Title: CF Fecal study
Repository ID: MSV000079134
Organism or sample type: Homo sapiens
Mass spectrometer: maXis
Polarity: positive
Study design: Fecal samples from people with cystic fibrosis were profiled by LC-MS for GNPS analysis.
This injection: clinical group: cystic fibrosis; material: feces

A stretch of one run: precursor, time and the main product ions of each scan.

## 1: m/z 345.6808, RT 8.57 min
No.,m/z (Th),Abund (%)
1,121.065,100
2,122.059,26
3,135.054,31
4,136.076,78
5,137.080,10
6,138.093,25
7,151.050,17
8,166.019,91
9,167.027,42
10,168.015,10
11,205.069,83
12,206.075,13
13,223.055,9
14,236.033,15
15,237.035,10
16,329.273,15
17,337.103,13
18,345.678,44

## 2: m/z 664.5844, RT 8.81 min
No.,m/z (Th),Abund (%)
1,339.286,15
2,340.290,3
3,348.288,100
4,349.291,21
5,350.294,2

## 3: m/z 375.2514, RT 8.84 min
No.,m/z (Th),Abund (%)
1,121.064,3
2,121.099,2
3,125.022,1
4,136.073,1
5,138.092,2
6,261.257,2
7,263.235,2
8,264.240,1
9,338.272,1
10,339.288,3
11,355.274,1
12,358.304,2
13,375.251,100

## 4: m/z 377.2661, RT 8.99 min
No.,m/z (Th),Abund (%)
1,122.095,9
2,125.020,5
3,155.010,4
4,175.144,6
5,301.254,7
6,304.300,6
7,319.267,6
8,323.288,4
9,347.258,4
10,357.190,7
11,357.278,11
12,358.185,5
13,358.287,4
14,358.346,7
15,375.193,21
16,375.249,100
17,375.374,39
18,377.264,83

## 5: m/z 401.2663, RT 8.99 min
No.,m/z (Th),Abund (%)
1,120.083,4
2,335.252,4
3,336.250,3
4,399.297,6
5,399.333,7
6,401.266,100

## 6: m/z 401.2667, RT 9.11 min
No.,m/z (Th),Abund (%)
1,103.052,1
2,121.064,11
3,122.068,1
4,136.073,1
5,136.121,2
6,138.093,5
7,272.244,1
8,287.274,1
9,289.254,2
10,303.268,1
11,305.287,2
12,341.244,1
13,381.299,2
14,382.302,2
15,399.185,1
16,401.266,100

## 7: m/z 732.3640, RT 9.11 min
No.,m/z (Th),Abund (%)
1,135.056,3
2,184.073,9
3,185.076,2
4,236.035,5
5,337.101,3
6,370.084,8
7,377.263,3
8,379.281,12
9,380.281,3
10,401.267,100
11,402.269,28
12,403.277,8
13,404.296,3
14,405.300,5
15,433.292,4
16,497.336,10
17,498.337,4
18,732.365,17

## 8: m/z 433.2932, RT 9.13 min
No.,m/z (Th),Abund (%)
1,205.122,4
2,433.293,100

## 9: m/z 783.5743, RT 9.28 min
No.,m/z (Th),Abund (%)
1,125.000,3
2,166.086,3
3,184.073,14
4,185.077,2
5,401.266,100
6,401.318,6
7,402.271,42
8,403.273,6
9,404.289,3
10,405.297,26
11,406.299,5
12,407.307,2

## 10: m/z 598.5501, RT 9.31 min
No.,m/z (Th),Abund (%)
1,121.100,5
2,135.116,6
3,143.103,5
4,166.083,5
5,182.151,8
6,200.164,83
7,201.169,10
8,242.285,5
9,265.251,11
10,286.278,5
11,297.278,25
12,298.285,6
13,382.370,15
14,439.419,3
15,454.288,9
16,456.459,4
17,595.457,4
18,598.552,100

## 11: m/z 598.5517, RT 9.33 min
No.,m/z (Th),Abund (%)
1,109.100,4
2,135.117,4
3,165.164,3
4,182.152,10
5,200.165,88
6,201.167,18
7,202.172,3
8,247.246,6
9,265.254,5
10,271.235,3
11,295.258,4
12,297.279,18
13,298.281,8
14,382.367,11
15,383.364,6
16,466.439,3
17,582.527,3
18,598.552,100

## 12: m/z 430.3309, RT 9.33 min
No.,m/z (Th),Abund (%)
1,105.069,5
2,106.064,20
3,109.051,13
4,121.102,4
5,122.061,3
6,134.060,19
7,135.059,6
8,152.070,100
9,153.072,14
10,178.085,5
11,190.084,5
12,231.209,3
13,328.258,5
14,384.288,6
15,402.303,12
16,416.315,6
17,428.317,25
18,430.329,14

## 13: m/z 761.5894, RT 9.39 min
No.,m/z (Th),Abund (%)
1,184.073,21
2,377.266,11
3,378.271,3
4,379.282,35
5,380.286,7
6,401.265,4
7,405.298,100
8,406.301,22
9,407.303,3
10,761.587,3

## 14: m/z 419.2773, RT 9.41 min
No.,m/z (Th),Abund (%)
1,299.182,11
2,301.178,9
3,399.316,4
4,417.259,10
5,417.319,3
6,419.277,100

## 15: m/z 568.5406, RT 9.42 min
No.,m/z (Th),Abund (%)
1,127.110,6
2,170.154,83
3,171.158,21
4,184.169,21
5,211.045,7
6,247.242,6
7,258.281,6
8,265.256,9
9,297.278,7
10,339.287,6
11,357.301,5
12,382.372,11
13,384.351,4
14,419.206,6
15,456.456,10
16,538.826,5
17,551.508,8
18,568.541,100

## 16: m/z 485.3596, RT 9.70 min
No.,m/z (Th),Abund (%)
1,105.073,3
2,111.115,5
3,120.081,4
4,166.084,5
5,291.266,4
6,297.283,8
7,298.278,5
8,482.383,4
9,485.360,100

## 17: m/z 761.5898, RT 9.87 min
No.,m/z (Th),Abund (%)
1,166.086,4
2,184.074,12
3,381.298,6
4,403.283,100
5,404.286,22
6,405.289,3

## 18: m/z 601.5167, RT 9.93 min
No.,m/z (Th),Abund (%)
1,242.281,3
2,286.311,2
3,298.286,2
4,305.242,3
5,598.405,2
6,599.411,2
7,601.518,100

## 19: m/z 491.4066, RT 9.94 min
No.,m/z (Th),Abund (%)
1,165.089,36
2,166.090,8
3,491.406,100

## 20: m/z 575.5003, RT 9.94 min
No.,m/z (Th),Abund (%)
1,95.089,9
2,121.098,7
3,135.118,6
4,147.120,6
5,149.132,7
6,157.122,5
7,163.146,12
8,179.151,6
9,199.169,11
10,232.067,5
11,247.242,23
12,265.251,39
13,297.278,46
14,298.286,7
15,319.258,6
16,575.501,100

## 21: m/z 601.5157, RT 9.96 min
No.,m/z (Th),Abund (%)
1,179.140,2
2,242.279,4
3,271.147,2
4,286.312,7
5,287.312,3
6,297.263,2
7,298.279,4
8,471.360,2
9,560.491,4
10,599.522,3
11,601.515,100

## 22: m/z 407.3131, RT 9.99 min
No.,m/z (Th),Abund (%)
1,174.141,2
2,215.173,2
3,351.278,4
4,405.288,8
5,407.313,100

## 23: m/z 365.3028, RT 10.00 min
No.,m/z (Th),Abund (%)
1,107.087,2
2,133.096,2
3,151.150,3
4,289.289,6
5,307.295,3
6,363.286,23
7,365.301,100

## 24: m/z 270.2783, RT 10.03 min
No.,m/z (Th),Abund (%)
1,153.130,4
2,163.148,7
3,219.206,5
4,270.279,100

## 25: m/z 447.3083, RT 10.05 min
No.,m/z (Th),Abund (%)
1,166.086,14
2,379.286,5
3,445.285,11
4,447.310,100

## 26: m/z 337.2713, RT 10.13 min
No.,m/z (Th),Abund (%)
1,109.063,3
2,111.078,4
3,122.071,4
4,123.079,13
5,124.082,5
6,135.078,3
7,139.113,4
8,149.128,3
9,179.144,27
10,180.146,8
11,191.142,3
12,303.230,4
13,317.246,4
14,335.122,4
15,335.259,100
16,337.271,27

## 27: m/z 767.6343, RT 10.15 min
No.,m/z (Th),Abund (%)
1,204.088,2
2,395.280,100
3,395.310,65
4,396.281,33
5,396.316,15
6,397.284,4
7,397.318,3

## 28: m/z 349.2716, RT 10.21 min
No.,m/z (Th),Abund (%)
1,347.292,3
2,349.271,100

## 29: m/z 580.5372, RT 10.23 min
No.,m/z (Th),Abund (%)
1,109.100,6
2,111.118,7
3,121.100,8
4,135.116,14
5,139.110,5
6,149.131,9
7,151.145,6
8,163.146,17
9,177.164,10
10,213.185,7
11,247.240,31
12,265.251,48
13,266.257,13
14,280.302,11
15,297.278,100
16,298.282,25
17,299.279,5
18,566.549,8

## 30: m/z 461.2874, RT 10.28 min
No.,m/z (Th),Abund (%)
1,121.099,2
2,137.097,3
3,137.130,3
4,165.091,36
5,166.094,7
6,205.119,2
7,267.269,3
8,341.303,6
9,401.265,5
10,425.338,4
11,442.348,2
12,443.347,2
13,445.370,3
14,459.349,2
15,461.287,100

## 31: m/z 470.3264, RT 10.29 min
No.,m/z (Th),Abund (%)
1,106.065,15
2,134.062,10
3,152.069,10
4,202.123,12
5,232.178,5
6,328.263,20
7,329.268,9
8,368.301,15
9,410.296,11
10,438.304,8
11,467.536,6
12,468.346,6
13,470.327,100

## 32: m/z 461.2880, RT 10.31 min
No.,m/z (Th),Abund (%)
1,165.090,6
2,208.095,6
3,345.185,4
4,381.299,4
5,401.268,10
6,445.370,6
7,459.357,4
8,461.286,100

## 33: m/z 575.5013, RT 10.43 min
No.,m/z (Th),Abund (%)
1,111.115,6
2,135.118,12
3,149.135,10
4,153.127,7
5,177.165,13
6,245.225,9
7,247.246,9
8,263.241,6
9,265.254,21
10,279.228,6
11,297.277,70
12,298.281,5
13,573.400,9
14,575.499,100

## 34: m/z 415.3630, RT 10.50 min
No.,m/z (Th),Abund (%)
1,114.089,10
2,115.094,3
3,122.095,10
4,134.094,10
5,135.098,5
6,135.118,4
7,136.112,6
8,151.076,20
9,177.144,5
10,181.134,4
11,193.135,5
12,302.283,6
13,356.332,12
14,357.333,7
15,373.365,4
16,415.368,100

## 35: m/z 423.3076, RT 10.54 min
No.,m/z (Th),Abund (%)
1,144.081,6
2,363.287,8
3,421.287,8
4,423.308,100

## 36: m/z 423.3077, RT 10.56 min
No.,m/z (Th),Abund (%)
1,172.167,5
2,423.307,100

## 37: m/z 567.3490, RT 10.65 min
No.,m/z (Th),Abund (%)
1,121.101,9
2,184.169,10
3,225.073,12
4,252.266,13
5,253.273,9
6,264.268,100
7,265.268,37
8,266.274,12
9,271.077,54
10,272.082,10
11,282.279,15
12,283.280,9
13,297.280,25
14,528.511,9
15,546.525,44
16,547.530,21
17,548.529,12
18,567.348,79

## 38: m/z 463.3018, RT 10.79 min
No.,m/z (Th),Abund (%)
1,460.341,5
2,463.302,100

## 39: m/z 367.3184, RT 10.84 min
No.,m/z (Th),Abund (%)
1,95.086,5
2,109.099,3
3,123.118,5
4,367.318,100

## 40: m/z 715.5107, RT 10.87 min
No.,m/z (Th),Abund (%)
1,147.116,3
2,161.131,2
3,282.287,2
4,285.241,4
5,286.252,3
6,300.140,3
7,308.290,5
8,339.279,2
9,355.260,3
10,357.274,3
11,367.321,3
12,433.240,3
13,487.294,4
14,658.508,4
15,659.511,2
16,713.501,4
17,713.539,2
18,715.511,100

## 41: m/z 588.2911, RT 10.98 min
No.,m/z (Th),Abund (%)
1,99.077,3
2,229.132,3
3,245.215,2
4,259.105,3
5,263.238,3
6,273.161,5
7,286.133,3
8,288.146,8
9,289.186,3
10,299.140,33
11,300.140,8
12,301.154,100
13,302.156,25
14,557.497,3
15,558.493,4
16,585.560,3
17,586.276,9
18,588.293,10

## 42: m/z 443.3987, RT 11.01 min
No.,m/z (Th),Abund (%)
1,134.102,3
2,136.114,6
3,145.084,6
4,148.112,6
5,149.121,5
6,163.129,3
7,221.166,7
8,258.222,3
9,356.330,12
10,357.330,7
11,370.347,15
12,370.394,4
13,371.350,10
14,387.373,5
15,388.379,3
16,417.359,4
17,441.286,7
18,443.399,100

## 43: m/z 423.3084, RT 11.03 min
No.,m/z (Th),Abund (%)
1,109.097,7
2,421.327,41
3,423.308,100

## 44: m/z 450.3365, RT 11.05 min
No.,m/z (Th),Abund (%)
1,91.053,4
2,103.057,5
3,107.047,2
4,149.056,4
5,170.095,8
6,171.099,3
7,182.095,9
8,184.111,9
9,185.115,3
10,216.100,5
11,224.140,2
12,228.100,21
13,230.109,4
14,236.234,3
15,323.250,3
16,404.328,9
17,405.331,3
18,450.337,100

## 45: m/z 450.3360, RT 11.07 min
No.,m/z (Th),Abund (%)
1,103.055,17
2,128.062,5
3,131.049,8
4,170.095,8
5,182.096,6
6,183.098,12
7,184.109,15
8,216.099,8
9,228.099,16
10,264.269,17
11,404.325,7
12,450.337,100

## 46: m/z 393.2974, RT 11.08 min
No.,m/z (Th),Abund (%)
1,136.074,7
2,393.297,100

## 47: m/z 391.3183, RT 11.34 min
No.,m/z (Th),Abund (%)
1,391.223,4
2,391.316,100

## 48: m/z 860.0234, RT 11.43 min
No.,m/z (Th),Abund (%)
1,133.086,17
2,144.077,42
3,149.095,24
4,165.090,30
5,166.089,41
6,177.111,20
7,188.101,31
8,247.097,9
9,249.114,10
10,265.106,9
11,293.138,13
12,298.137,9
13,555.405,22
14,556.407,11
15,857.043,46
16,857.544,49
17,858.048,46
18,860.027,100

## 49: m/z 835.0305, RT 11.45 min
No.,m/z (Th),Abund (%)
1,133.085,27
2,144.077,36
3,149.094,15
4,165.090,70
5,166.090,19
6,177.110,26
7,188.102,18
8,221.140,10
9,247.097,8
10,249.113,21
11,265.106,17
12,293.138,26
13,555.404,17
14,556.405,11
15,668.645,10
16,832.554,30
17,833.055,31
18,835.030,100

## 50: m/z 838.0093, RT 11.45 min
No.,m/z (Th),Abund (%)
1,133.086,14
2,144.077,25
3,149.097,6
4,165.090,22
5,166.090,23
6,177.112,11
7,184.074,6
8,188.103,7
9,249.111,13
10,265.106,5
11,293.138,6
12,294.142,5
13,555.404,8
14,834.040,5
15,835.028,48
16,835.532,55
17,836.034,34
18,838.010,100

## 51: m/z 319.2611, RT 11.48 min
No.,m/z (Th),Abund (%)
1,319.168,9
2,319.260,100

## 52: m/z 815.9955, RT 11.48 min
No.,m/z (Th),Abund (%)
1,117.090,9
2,133.087,12
3,144.076,34
4,149.095,10
5,165.090,45
6,166.090,21
7,177.111,19
8,184.073,14
9,188.103,17
10,249.113,12
11,265.106,12
12,293.139,12
13,555.404,10
14,812.619,8
15,813.015,41
16,813.520,85
17,814.024,37
18,815.996,100

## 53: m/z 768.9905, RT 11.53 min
No.,m/z (Th),Abund (%)
1,133.085,22
2,144.075,36
3,149.095,11
4,163.110,10
5,165.091,45
6,166.090,23
7,177.111,14
8,184.075,13
9,188.103,17
10,221.139,10
11,249.112,19
12,265.162,10
13,293.138,28
14,555.403,15
15,760.463,11
16,766.507,21
17,767.017,16
18,768.989,100

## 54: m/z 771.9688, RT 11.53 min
No.,m/z (Th),Abund (%)
1,133.087,6
2,144.076,7
3,149.095,4
4,150.098,5
5,165.089,13
6,166.091,13
7,177.111,6
8,184.073,9
9,188.102,12
10,249.110,7
11,265.108,4
12,273.107,5
13,293.137,10
14,294.139,4
15,768.991,37
16,769.495,50
17,769.993,24
18,771.971,100

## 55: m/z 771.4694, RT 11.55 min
No.,m/z (Th),Abund (%)
1,99.043,4
2,133.086,9
3,144.076,11
4,149.095,5
5,165.090,11
6,166.091,12
7,177.112,7
8,188.102,7
9,221.136,3
10,247.095,3
11,249.111,9
12,265.106,4
13,293.138,7
14,294.141,5
15,760.976,3
16,768.991,49
17,769.493,37
18,771.469,100

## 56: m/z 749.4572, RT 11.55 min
No.,m/z (Th),Abund (%)
1,144.076,13
2,149.096,6
3,165.091,21
4,166.091,20
5,177.112,7
6,184.073,10
7,188.104,11
8,221.140,6
9,249.113,8
10,265.105,6
11,293.140,9
12,313.274,8
13,338.304,5
14,339.287,8
15,340.292,5
16,746.977,49
17,747.479,43
18,749.456,100

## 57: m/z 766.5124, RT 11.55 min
No.,m/z (Th),Abund (%)
1,133.086,63
2,144.077,51
3,149.095,27
4,165.090,100
5,166.091,48
6,177.112,46
7,184.073,90
8,185.075,32
9,186.077,22
10,188.102,21
11,221.135,26
12,249.110,41
13,265.107,19
14,293.136,59
15,555.405,15
16,762.589,50
17,763.593,32
18,766.508,56

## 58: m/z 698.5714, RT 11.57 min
No.,m/z (Th),Abund (%)
1,161.135,5
2,263.230,4
3,306.279,100
4,307.281,27
5,308.283,4
6,321.255,7
7,324.290,23
8,325.291,5
9,339.269,14
10,340.271,4
11,414.303,14
12,415.301,4
13,662.551,11
14,663.554,7
15,680.563,37
16,681.563,16
17,682.564,7
18,698.571,7

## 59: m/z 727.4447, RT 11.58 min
No.,m/z (Th),Abund (%)
1,133.085,11
2,144.076,6
3,149.098,9
4,165.090,19
5,166.089,8
6,177.111,12
7,188.101,6
8,221.139,6
9,249.112,7
10,293.137,10
11,412.283,8
12,414.300,11
13,502.775,6
14,511.378,7
15,716.450,5
16,724.963,35
17,725.468,29
18,727.441,100

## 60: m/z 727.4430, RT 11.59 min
No.,m/z (Th),Abund (%)
1,133.085,6
2,144.076,11
3,149.096,4
4,165.091,14
5,166.090,4
6,177.111,3
7,188.104,3
8,210.113,3
9,232.129,2
10,249.112,7
11,293.138,8
12,412.284,2
13,502.270,2
14,716.444,3
15,723.493,2
16,724.964,39
17,725.466,31
18,727.444,100

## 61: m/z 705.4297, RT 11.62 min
No.,m/z (Th),Abund (%)
1,133.085,9
2,144.077,9
3,149.096,9
4,165.089,21
5,166.088,6
6,177.112,7
7,184.072,7
8,188.100,6
9,221.141,4
10,249.112,8
11,265.164,4
12,268.123,4
13,293.137,9
14,694.446,4
15,702.567,6
16,702.948,26
17,703.453,19
18,705.429,100

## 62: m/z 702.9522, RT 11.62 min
No.,m/z (Th),Abund (%)
1,99.043,14
2,133.084,32
3,144.078,33
4,149.094,22
5,163.109,11
6,165.090,41
7,166.092,34
8,177.111,23
9,184.073,24
10,188.100,19
11,221.140,13
12,249.114,21
13,293.140,20
14,415.297,13
15,480.251,15
16,700.474,17
17,700.970,22
18,702.950,100

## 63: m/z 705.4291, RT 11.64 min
No.,m/z (Th),Abund (%)
1,99.043,4
2,133.085,4
3,144.076,5
4,149.094,8
5,165.090,15
6,166.092,5
7,177.109,7
8,184.072,9
9,188.104,7
10,221.137,5
11,249.112,5
12,293.137,11
13,480.260,5
14,694.436,5
15,694.940,4
16,702.950,25
17,703.451,35
18,705.428,100

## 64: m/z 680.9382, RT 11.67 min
No.,m/z (Th),Abund (%)
1,99.042,29
2,101.071,62
3,102.069,28
4,133.087,30
5,144.077,58
6,149.097,48
7,165.090,53
8,166.086,33
9,177.110,43
10,249.113,52
11,293.135,100
12,337.250,26
13,414.299,27
14,672.418,24
15,678.483,25
16,678.549,78
17,678.966,29
18,680.939,95

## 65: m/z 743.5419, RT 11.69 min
No.,m/z (Th),Abund (%)
1,143.087,4
2,165.111,10
3,184.071,4
4,203.125,7
5,229.143,6
6,247.171,6
7,258.161,6
8,306.279,5
9,310.313,5
10,319.216,5
11,431.277,6
12,432.274,7
13,487.307,11
14,601.506,5
15,668.516,4
16,740.572,8
17,741.573,11
18,743.542,100

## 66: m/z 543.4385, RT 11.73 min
No.,m/z (Th),Abund (%)
1,123.118,5
2,165.093,7
3,254.286,8
4,256.260,9
5,257.268,9
6,266.285,18
7,267.284,6
8,268.295,11
9,269.252,5
10,284.291,26
11,285.299,9
12,504.511,6
13,522.524,41
14,523.526,24
15,524.535,10
16,540.532,38
17,541.537,27
18,543.436,100

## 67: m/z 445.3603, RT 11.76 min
No.,m/z (Th),Abund (%)
1,120.085,3
2,137.061,4
3,139.075,7
4,143.073,3
5,144.081,60
6,145.085,11
7,149.130,3
8,165.090,4
9,177.091,3
10,193.086,3
11,221.110,4
12,289.285,3
13,302.282,5
14,307.301,4
15,417.371,6
16,427.357,4
17,442.324,3
18,445.359,100

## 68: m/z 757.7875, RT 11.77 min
No.,m/z (Th),Abund (%)
1,184.074,100
2,185.076,5

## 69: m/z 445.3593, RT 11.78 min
No.,m/z (Th),Abund (%)
1,117.070,5
2,120.078,4
3,130.062,6
4,137.095,4
5,139.074,5
6,143.074,6
7,144.081,100
8,145.084,11
9,149.133,4
10,221.106,8
11,232.206,5
12,302.281,5
13,307.296,4
14,308.301,5
15,314.281,4
16,417.374,4
17,443.335,7
18,445.359,88

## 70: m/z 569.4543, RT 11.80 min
No.,m/z (Th),Abund (%)
1,297.278,6
2,421.328,5
3,422.331,5
4,566.572,8
5,569.455,100

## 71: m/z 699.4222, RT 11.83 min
No.,m/z (Th),Abund (%)
1,133.086,31
2,144.077,30
3,149.096,60
4,166.090,23
5,177.111,26
6,188.103,21
7,232.127,20
8,249.112,20
9,293.137,24
10,513.390,28
11,514.403,18
12,557.423,25
13,691.763,22
14,696.469,17
15,697.103,42
16,697.436,71
17,697.770,38
18,699.421,100

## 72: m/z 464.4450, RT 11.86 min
No.,m/z (Th),Abund (%)
1,236.238,100
2,237.240,44
3,264.266,50
4,265.272,47
5,464.440,65

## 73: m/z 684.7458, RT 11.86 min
No.,m/z (Th),Abund (%)
1,133.085,37
2,144.075,44
3,149.095,58
4,166.090,37
5,177.110,38
6,188.103,18
7,210.114,18
8,221.117,15
9,249.112,26
10,293.137,31
11,513.393,28
12,557.423,18
13,681.101,18
14,681.441,17
15,682.426,90
16,682.759,97
17,683.094,69
18,684.744,100

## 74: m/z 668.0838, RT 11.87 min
No.,m/z (Th),Abund (%)
1,133.085,39
2,144.077,50
3,149.095,56
4,165.088,14
5,166.090,41
6,177.111,23
7,188.103,24
8,221.138,16
9,249.111,30
10,293.138,28
11,513.392,30
12,557.421,15
13,661.085,13
14,662.071,24
15,662.404,15
16,666.093,37
17,666.433,39
18,668.083,100
